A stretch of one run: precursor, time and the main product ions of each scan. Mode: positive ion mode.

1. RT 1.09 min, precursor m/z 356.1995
productMz=58.069, ab=163;
productMz=129.072, ab=86;
productMz=227.048, ab=246;
productMz=253.141, ab=51;
productMz=256.968, ab=52;
productMz=283.108, ab=483;
productMz=310.160, ab=57;
productMz=338.205, ab=40;
productMz=339.172, ab=486;
productMz=356.199, ab=999

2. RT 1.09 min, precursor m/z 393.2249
productMz=115.077, ab=28;
productMz=149.023, ab=226;
productMz=167.034, ab=68;
productMz=218.126, ab=36;
productMz=232.984, ab=33;
productMz=292.202, ab=34;
productMz=302.187, ab=122;
productMz=329.209, ab=32;
productMz=376.258, ab=999;
productMz=393.222, ab=35

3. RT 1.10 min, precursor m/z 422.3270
productMz=85.032, ab=18;
productMz=85.038, ab=9;
productMz=178.085, ab=39;
productMz=195.035, ab=27;
productMz=195.049, ab=14;
productMz=363.264, ab=28;
productMz=369.275, ab=56;
productMz=381.124, ab=19;
productMz=387.295, ab=19;
productMz=422.323, ab=999

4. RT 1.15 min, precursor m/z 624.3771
productMz=184.073, ab=96;
productMz=358.218, ab=999;
productMz=388.227, ab=20;
productMz=388.235, ab=65;
productMz=476.299, ab=23;
productMz=566.315, ab=25;
productMz=583.278, ab=88;
productMz=624.378, ab=168

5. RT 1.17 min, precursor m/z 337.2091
productMz=59.064, ab=999;
productMz=121.035, ab=102;
productMz=149.025, ab=378;
productMz=214.977, ab=102;
productMz=236.139, ab=89;
productMz=254.156, ab=148;
productMz=277.211, ab=77;
productMz=279.090, ab=483;
productMz=319.258, ab=83;
productMz=337.207, ab=164

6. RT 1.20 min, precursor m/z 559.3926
productMz=162.952, ab=25;
productMz=184.072, ab=67;
productMz=195.035, ab=46;
productMz=320.194, ab=33;
productMz=499.227, ab=35;
productMz=500.225, ab=124;
productMz=502.266, ab=20;
productMz=503.144, ab=25;
productMz=542.203, ab=26;
productMz=559.396, ab=999

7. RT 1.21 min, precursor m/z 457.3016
productMz=59.066, ab=567;
productMz=295.188, ab=91;
productMz=314.982, ab=140;
productMz=399.266, ab=53;
productMz=457.306, ab=999

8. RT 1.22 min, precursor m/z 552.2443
productMz=116.969, ab=119;
productMz=184.072, ab=38;
productMz=195.035, ab=999;
productMz=358.217, ab=691;
productMz=494.325, ab=179;
productMz=494.345, ab=45;
productMz=552.241, ab=277

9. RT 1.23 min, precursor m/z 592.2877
productMz=104.109, ab=97;
productMz=293.177, ab=67;
productMz=369.070, ab=59;
productMz=473.197, ab=103;
productMz=476.241, ab=85;
productMz=532.251, ab=52;
productMz=532.269, ab=130;
productMz=533.253, ab=111;
productMz=575.240, ab=228;
productMz=592.292, ab=999

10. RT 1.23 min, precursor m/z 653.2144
productMz=59.064, ab=82;
productMz=184.074, ab=48;
productMz=383.213, ab=20;
productMz=503.185, ab=68;
productMz=529.100, ab=35;
productMz=595.161, ab=37;
productMz=653.216, ab=999

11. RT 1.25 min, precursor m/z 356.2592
productMz=58.068, ab=79;
productMz=58.073, ab=118;
productMz=121.068, ab=57;
productMz=149.098, ab=189;
productMz=227.130, ab=934;
productMz=314.957, ab=275;
productMz=321.288, ab=370;
productMz=339.237, ab=999;
productMz=356.257, ab=146

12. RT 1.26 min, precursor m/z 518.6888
productMz=104.109, ab=334;
productMz=184.070, ab=999;
productMz=459.230, ab=701;
productMz=500.371, ab=732

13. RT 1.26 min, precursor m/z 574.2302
productMz=83.050, ab=25;
productMz=135.023, ab=27;
productMz=176.010, ab=111;
productMz=184.075, ab=37;
productMz=204.042, ab=77;
productMz=204.056, ab=24;
productMz=368.063, ab=211;
productMz=368.091, ab=27;
productMz=507.260, ab=25;
productMz=574.231, ab=999

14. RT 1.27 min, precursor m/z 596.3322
productMz=125.002, ab=10;
productMz=165.030, ab=22;
productMz=184.073, ab=410;
productMz=244.041, ab=17;
productMz=467.117, ab=9;
productMz=596.333, ab=999

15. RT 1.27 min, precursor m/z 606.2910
productMz=104.108, ab=26;
productMz=184.076, ab=50;
productMz=217.021, ab=18;
productMz=367.189, ab=62;
productMz=367.213, ab=16;
productMz=412.043, ab=41;
productMz=412.063, ab=16;
productMz=547.225, ab=214;
productMz=548.337, ab=62;
productMz=606.290, ab=999

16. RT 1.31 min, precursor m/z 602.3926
productMz=104.109, ab=33;
productMz=184.074, ab=117;
productMz=526.325, ab=56;
productMz=542.303, ab=21;
productMz=544.339, ab=999;
productMz=602.386, ab=90

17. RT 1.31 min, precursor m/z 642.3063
productMz=104.107, ab=37;
productMz=282.046, ab=23;
productMz=343.196, ab=211;
productMz=467.194, ab=30;
productMz=479.187, ab=74;
productMz=523.213, ab=46;
productMz=526.259, ab=118;
productMz=544.354, ab=52;
productMz=582.282, ab=274;
productMz=642.307, ab=999

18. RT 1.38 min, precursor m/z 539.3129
productMz=104.108, ab=105;
productMz=162.947, ab=22;
productMz=240.101, ab=27;
productMz=319.197, ab=52;
productMz=337.274, ab=27;
productMz=455.186, ab=91;
productMz=502.268, ab=31;
productMz=502.327, ab=121;
productMz=509.779, ab=51;
productMz=539.314, ab=999

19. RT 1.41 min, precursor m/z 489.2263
productMz=59.062, ab=297;
productMz=59.077, ab=170;
productMz=429.015, ab=44;
productMz=489.223, ab=999

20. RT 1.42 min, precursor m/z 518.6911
productMz=86.099, ab=32;
productMz=146.982, ab=267;
productMz=184.075, ab=61;
productMz=313.273, ab=437;
productMz=457.798, ab=21;
productMz=459.248, ab=999

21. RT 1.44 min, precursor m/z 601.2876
productMz=59.064, ab=999;
productMz=60.066, ab=102;
productMz=480.179, ab=165;
productMz=480.208, ab=102;
productMz=519.318, ab=123;
productMz=540.167, ab=138;
productMz=541.229, ab=95;
productMz=542.206, ab=192;
productMz=560.152, ab=88;
productMz=599.382, ab=136

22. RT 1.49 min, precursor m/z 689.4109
productMz=184.073, ab=57;
productMz=195.034, ab=73;
productMz=382.946, ab=38;
productMz=495.341, ab=33;
productMz=506.347, ab=59;
productMz=506.366, ab=37;
productMz=630.331, ab=168;
productMz=630.365, ab=25;
productMz=672.309, ab=42;
productMz=689.421, ab=999

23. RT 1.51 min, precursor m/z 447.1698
productMz=195.036, ab=110;
productMz=223.053, ab=46;
productMz=253.091, ab=98;
productMz=259.012, ab=132;
productMz=267.162, ab=110;
productMz=279.114, ab=41;
productMz=327.182, ab=32;
productMz=335.048, ab=54;
productMz=391.109, ab=44;
productMz=447.167, ab=999

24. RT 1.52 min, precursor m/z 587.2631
productMz=134.978, ab=22;
productMz=195.035, ab=301;
productMz=217.018, ab=71;
productMz=352.100, ab=21;
productMz=393.023, ab=103;
productMz=393.039, ab=74;
productMz=502.361, ab=25;
productMz=527.208, ab=51;
productMz=542.208, ab=999;
productMz=587.263, ab=841

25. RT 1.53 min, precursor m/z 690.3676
productMz=184.073, ab=215;
productMz=478.328, ab=44;
productMz=496.340, ab=999;
productMz=690.369, ab=182

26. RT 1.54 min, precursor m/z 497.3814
productMz=86.098, ab=38;
productMz=104.109, ab=144;
productMz=105.111, ab=44;
productMz=125.000, ab=65;
productMz=184.074, ab=999;
productMz=185.077, ab=318;
productMz=314.277, ab=39;
productMz=479.332, ab=300;
productMz=495.775, ab=40

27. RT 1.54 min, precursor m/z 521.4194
productMz=104.108, ab=245;
productMz=125.001, ab=112;
productMz=184.073, ab=999;
productMz=185.078, ab=334;
productMz=461.190, ab=256;
productMz=461.254, ab=88;
productMz=462.257, ab=362;
productMz=503.332, ab=370;
productMz=503.404, ab=188;
productMz=521.417, ab=621

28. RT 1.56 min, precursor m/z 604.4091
productMz=104.107, ab=24;
productMz=184.073, ab=119;
productMz=507.327, ab=33;
productMz=528.344, ab=50;
productMz=546.354, ab=999;
productMz=587.411, ab=50

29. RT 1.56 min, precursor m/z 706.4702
productMz=124.999, ab=11;
productMz=184.073, ab=236;
productMz=478.331, ab=7;
productMz=496.343, ab=41;
productMz=518.318, ab=12;
productMz=646.374, ab=9;
productMz=648.388, ab=8;
productMz=688.436, ab=14;
productMz=704.222, ab=11;
productMz=706.462, ab=999

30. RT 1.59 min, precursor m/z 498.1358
productMz=104.109, ab=192;
productMz=125.000, ab=178;
productMz=166.062, ab=105;
productMz=184.073, ab=999;
productMz=185.075, ab=257;
productMz=186.077, ab=99;
productMz=478.322, ab=86;
productMz=479.328, ab=286;
productMz=480.334, ab=92;
productMz=496.332, ab=239

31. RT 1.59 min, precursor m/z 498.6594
productMz=86.099, ab=67;
productMz=104.109, ab=281;
productMz=105.112, ab=114;
productMz=125.001, ab=82;
productMz=184.074, ab=999;
productMz=185.076, ab=546;
productMz=186.078, ab=417;
productMz=315.281, ab=63;
productMz=480.336, ab=618;
productMz=496.776, ab=79

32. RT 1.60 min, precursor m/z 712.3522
productMz=104.111, ab=41;
productMz=184.072, ab=64;
productMz=313.269, ab=22;
productMz=459.249, ab=319;
productMz=478.323, ab=27;
productMz=518.322, ab=999;
productMz=518.379, ab=29;
productMz=589.181, ab=41;
productMz=712.342, ab=132

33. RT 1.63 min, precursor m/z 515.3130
productMz=104.109, ab=121;
productMz=162.947, ab=34;
productMz=313.273, ab=44;
productMz=419.257, ab=20;
productMz=431.185, ab=47;
productMz=475.214, ab=19;
productMz=478.260, ab=41;
productMz=478.330, ab=170;
productMz=485.778, ab=61;
productMz=515.314, ab=999

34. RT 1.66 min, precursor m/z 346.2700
productMz=93.080, ab=42;
productMz=115.121, ab=62;
productMz=121.012, ab=27;
productMz=121.100, ab=64;
productMz=196.040, ab=61;
productMz=214.049, ab=212;
productMz=263.120, ab=47;
productMz=302.032, ab=286;
productMz=328.222, ab=131;
productMz=346.273, ab=999

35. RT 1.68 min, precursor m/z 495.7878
productMz=104.108, ab=101;
productMz=124.998, ab=25;
productMz=184.073, ab=999;
productMz=313.273, ab=81;
productMz=419.253, ab=64;
productMz=477.392, ab=53;
productMz=478.328, ab=751

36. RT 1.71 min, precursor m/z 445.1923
productMz=159.081, ab=89;
productMz=213.169, ab=70;
productMz=223.054, ab=183;
productMz=223.073, ab=48;
productMz=271.213, ab=66;
productMz=279.119, ab=191;
productMz=333.071, ab=154;
productMz=335.174, ab=121;
productMz=389.127, ab=614;
productMz=445.192, ab=999

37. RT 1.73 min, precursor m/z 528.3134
productMz=104.109, ab=101;
productMz=387.290, ab=82;
productMz=457.208, ab=39;
productMz=469.292, ab=190;
productMz=487.038, ab=28;
productMz=487.218, ab=41;
productMz=498.784, ab=42;
productMz=504.347, ab=80;
productMz=510.295, ab=39;
productMz=528.319, ab=999

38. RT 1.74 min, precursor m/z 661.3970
productMz=104.109, ab=42;
productMz=184.072, ab=168;
productMz=195.036, ab=105;
productMz=482.774, ab=66;
productMz=485.266, ab=455;
productMz=544.338, ab=999;
productMz=557.198, ab=142;
productMz=560.216, ab=436;
productMz=602.342, ab=74;
productMz=617.349, ab=149

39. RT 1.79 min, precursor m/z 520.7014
productMz=57.074, ab=36;
productMz=104.111, ab=183;
productMz=184.073, ab=999;
productMz=184.090, ab=162;
productMz=192.960, ab=133;
productMz=457.185, ab=153;
productMz=461.256, ab=462;
productMz=502.319, ab=214;
productMz=502.354, ab=348

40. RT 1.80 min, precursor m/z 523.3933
productMz=86.099, ab=38;
productMz=104.109, ab=230;
productMz=105.112, ab=59;
productMz=125.001, ab=65;
productMz=184.074, ab=999;
productMz=185.076, ab=274;
productMz=340.292, ab=54;
productMz=446.277, ab=23;
productMz=505.348, ab=451;
productMz=521.709, ab=57

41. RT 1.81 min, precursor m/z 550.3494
productMz=59.063, ab=40;
productMz=125.000, ab=18;
productMz=184.073, ab=725;
productMz=229.003, ab=34;
productMz=339.290, ab=33;
productMz=435.170, ab=50;
productMz=485.275, ab=21;
productMz=491.239, ab=29;
productMz=548.614, ab=22;
productMz=550.349, ab=999

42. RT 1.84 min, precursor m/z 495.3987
productMz=165.033, ab=103;
productMz=183.044, ab=296;
productMz=195.037, ab=93;
productMz=229.002, ab=89;
productMz=379.108, ab=181;
productMz=435.174, ab=999;
productMz=441.374, ab=335;
productMz=459.392, ab=128;
productMz=477.183, ab=131;
productMz=477.396, ab=785

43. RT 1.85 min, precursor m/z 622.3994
productMz=104.109, ab=10;
productMz=124.999, ab=26;
productMz=184.073, ab=451;
productMz=428.027, ab=18;
productMz=485.263, ab=12;
productMz=496.345, ab=16;
productMz=560.310, ab=16;
productMz=562.298, ab=28;
productMz=620.408, ab=17;
productMz=622.408, ab=999

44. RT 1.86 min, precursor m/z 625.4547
productMz=104.108, ab=161;
productMz=184.073, ab=199;
productMz=185.079, ab=41;
productMz=237.087, ab=34;
productMz=317.114, ab=10;
productMz=345.206, ab=8;
productMz=431.211, ab=12;
productMz=526.131, ab=13;
productMz=528.330, ab=21;
productMz=625.453, ab=999

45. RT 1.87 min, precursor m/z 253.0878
productMz=59.064, ab=433;
productMz=88.938, ab=28;
productMz=114.953, ab=26;
productMz=116.969, ab=801;
productMz=134.980, ab=59;
productMz=152.990, ab=21;
productMz=195.036, ab=999;
productMz=253.090, ab=60

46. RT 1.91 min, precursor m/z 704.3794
productMz=104.108, ab=21;
productMz=184.074, ab=106;
productMz=492.341, ab=39;
productMz=510.356, ab=999;
productMz=704.387, ab=198

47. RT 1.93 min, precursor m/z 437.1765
productMz=149.029, ab=94;
productMz=183.041, ab=125;
productMz=185.050, ab=56;
productMz=195.031, ab=57;
productMz=198.987, ab=58;
productMz=229.002, ab=312;
productMz=230.004, ab=105;
productMz=231.008, ab=117;
productMz=381.111, ab=140;
productMz=437.179, ab=999

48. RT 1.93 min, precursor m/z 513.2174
productMz=185.079, ab=22;
productMz=232.983, ab=113;
productMz=250.988, ab=22;
productMz=319.195, ab=106;
productMz=455.717, ab=44;
productMz=457.152, ab=999;
productMz=513.221, ab=707

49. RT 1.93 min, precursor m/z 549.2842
productMz=59.064, ab=202;
productMz=104.109, ab=27;
productMz=184.074, ab=73;
productMz=185.075, ab=16;
productMz=435.167, ab=34;
productMz=489.228, ab=15;
productMz=490.244, ab=41;
productMz=531.364, ab=29;
productMz=547.541, ab=27;
productMz=549.286, ab=999

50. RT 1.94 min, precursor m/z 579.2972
productMz=59.063, ab=261;
productMz=184.072, ab=91;
productMz=205.037, ab=32;
productMz=223.051, ab=50;
productMz=279.111, ab=84;
productMz=355.234, ab=126;
productMz=391.023, ab=88;
productMz=465.177, ab=288;
productMz=523.106, ab=102;
productMz=579.292, ab=999

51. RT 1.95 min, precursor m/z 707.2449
productMz=217.019, ab=86;
productMz=324.908, ab=56;
productMz=427.010, ab=454;
productMz=445.022, ab=31;
productMz=455.730, ab=24;
productMz=457.152, ab=884;
productMz=511.344, ab=31;
productMz=513.213, ab=509;
productMz=705.249, ab=24;
productMz=707.247, ab=999

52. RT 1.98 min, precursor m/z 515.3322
productMz=104.106, ab=135;
productMz=125.001, ab=245;
productMz=184.074, ab=999;
productMz=195.034, ab=192;
productMz=327.288, ab=207;
productMz=456.288, ab=166;
productMz=456.305, ab=166;
productMz=459.156, ab=314;
productMz=492.345, ab=391;
productMz=515.337, ab=415

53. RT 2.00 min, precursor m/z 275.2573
productMz=98.970, ab=496;
productMz=107.075, ab=258;
productMz=118.919, ab=815;
productMz=166.070, ab=321;
productMz=256.964, ab=999;
productMz=258.156, ab=400;
productMz=275.259, ab=930

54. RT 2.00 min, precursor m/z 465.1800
productMz=83.052, ab=43;
productMz=113.001, ab=70;
productMz=117.012, ab=72;
productMz=165.030, ab=34;
productMz=195.040, ab=84;
productMz=213.055, ab=286;
productMz=259.012, ab=372;
productMz=447.175, ab=149;
productMz=447.204, ab=57;
productMz=465.183, ab=999

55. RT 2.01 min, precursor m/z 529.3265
productMz=86.099, ab=18;
productMz=104.108, ab=101;
productMz=286.939, ab=23;
productMz=433.202, ab=37;
productMz=445.203, ab=72;
productMz=492.274, ab=35;
productMz=492.323, ab=31;
productMz=492.346, ab=168;
productMz=499.792, ab=68;
productMz=529.329, ab=999

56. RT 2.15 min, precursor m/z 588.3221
productMz=100.113, ab=151;
productMz=195.034, ab=59;
productMz=195.041, ab=60;
productMz=377.087, ab=47;
productMz=394.074, ab=50;
productMz=433.157, ab=290;
productMz=472.095, ab=61;
productMz=532.121, ab=177;
productMz=532.154, ab=48;
productMz=588.318, ab=999

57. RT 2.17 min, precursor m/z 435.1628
productMz=183.039, ab=38;
productMz=195.037, ab=153;
productMz=216.145, ab=41;
productMz=229.003, ab=78;
productMz=323.043, ab=75;
productMz=374.944, ab=40;
productMz=374.978, ab=65;
productMz=378.097, ab=92;
productMz=379.099, ab=142;
productMz=435.164, ab=999

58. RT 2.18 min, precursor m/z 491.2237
productMz=147.021, ab=245;
productMz=321.028, ab=119;
productMz=322.030, ab=199;
productMz=323.035, ab=190;
productMz=377.090, ab=123;
productMz=378.089, ab=363;
productMz=379.098, ab=862;
productMz=434.157, ab=198;
productMz=435.162, ab=270;
productMz=491.222, ab=999

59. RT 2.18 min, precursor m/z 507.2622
productMz=147.021, ab=73;
productMz=195.036, ab=24;
productMz=321.029, ab=176;
productMz=322.032, ab=162;
productMz=377.091, ab=332;
productMz=378.095, ab=628;
productMz=433.154, ab=98;
productMz=434.157, ab=325;
productMz=489.210, ab=23;
productMz=490.219, ab=999

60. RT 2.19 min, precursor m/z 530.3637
productMz=148.890, ab=32;
productMz=232.983, ab=268;
productMz=250.996, ab=35;
productMz=295.193, ab=42;
productMz=341.305, ab=47;
productMz=471.292, ab=283;
productMz=489.221, ab=999;
productMz=489.264, ab=39;
productMz=489.328, ab=43;
productMz=507.255, ab=34

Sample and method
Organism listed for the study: Homo sapiens/Rattus norvegicus
Sample: method: QTOF positive mode
Dataset: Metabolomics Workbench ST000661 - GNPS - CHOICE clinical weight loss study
